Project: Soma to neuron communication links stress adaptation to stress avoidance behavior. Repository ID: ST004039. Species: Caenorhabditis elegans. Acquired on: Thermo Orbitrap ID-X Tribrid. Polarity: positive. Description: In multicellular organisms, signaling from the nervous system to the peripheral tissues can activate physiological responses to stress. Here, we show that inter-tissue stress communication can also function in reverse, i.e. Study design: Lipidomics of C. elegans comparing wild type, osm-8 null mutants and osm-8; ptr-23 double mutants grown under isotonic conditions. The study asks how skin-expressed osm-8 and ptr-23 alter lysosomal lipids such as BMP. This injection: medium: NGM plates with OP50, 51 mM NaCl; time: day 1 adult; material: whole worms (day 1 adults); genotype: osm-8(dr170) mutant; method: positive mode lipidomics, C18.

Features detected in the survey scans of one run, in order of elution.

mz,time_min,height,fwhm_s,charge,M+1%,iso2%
754.1690,11.83,1.2e5,6,-,-,-
688.5203,11.83,1.1e5,46,-,-,-
764.6039,11.85,7.9e5,9,2,82,-
753.6708,11.85,5.0e5,9,-,-,-
840.7182,11.85,3.5e5,12,1,53,-
753.5428,11.85,2.7e5,11,-,-,-
754.5383,11.88,8.1e5,12,1,56,-
751.6014,11.88,3.5e5,11,-,-,-
1151.8980,11.88,2.0e5,9,2,98,-
857.5986,11.88,2.0e5,12,1,58,-
870.7290,11.88,1.9e5,12,1,33,-
776.0956,11.88,1.8e5,11,-,-,-
764.1006,11.88,1.4e5,9,-,-,-
866.6382,11.88,1.2e5,11,-,-,-
396.2836,11.88,1.2e5,12,2,56,-
680.5249,11.90,2.5e5,8,1,47,-
810.6602,11.90,2.4e5,14,-,-,-
842.6389,11.90,1.2e5,17,1,61,-
782.5715,11.90,1.1e5,14,-,-,-
1469.1297,11.95,2.1e5,8,1,86,48
807.5883,11.95,1.4e5,6,-,-,-
728.5227,11.98,5.3e5,9,1,56,-
582.4729,11.98,4.9e5,8,1,34,-
522.4882,11.98,2.7e5,8,-,-,-
738.5048,11.98,1.7e5,8,1,57,-
678.5069,12.00,7.0e5,9,1,43,-
868.6537,12.03,6.7e5,11,1,53,14
1458.0545,12.03,9.3e4,8,1,83,-
880.6537,12.05,5.4e5,9,1,49,-
830.6381,12.05,3.5e5,12,1,54,-
779.6274,12.05,1.2e5,11,1,47,-
844.5823,12.08,7.7e5,11,1,59,19
764.5200,12.08,3.9e5,12,1,50,-
1484.0688,12.08,1.7e5,6,1,92,-
819.5867,12.10,1.3e5,9,-,-,-
726.5043,12.10,1.1e5,15,-,-,-
766.5390,12.13,2.5e5,9,1,54,-
524.5036,12.13,1.7e5,9,-,-,-
645.4762,12.13,1.2e5,8,2,91,-
780.5905,12.13,1.2e5,8,-,-,-
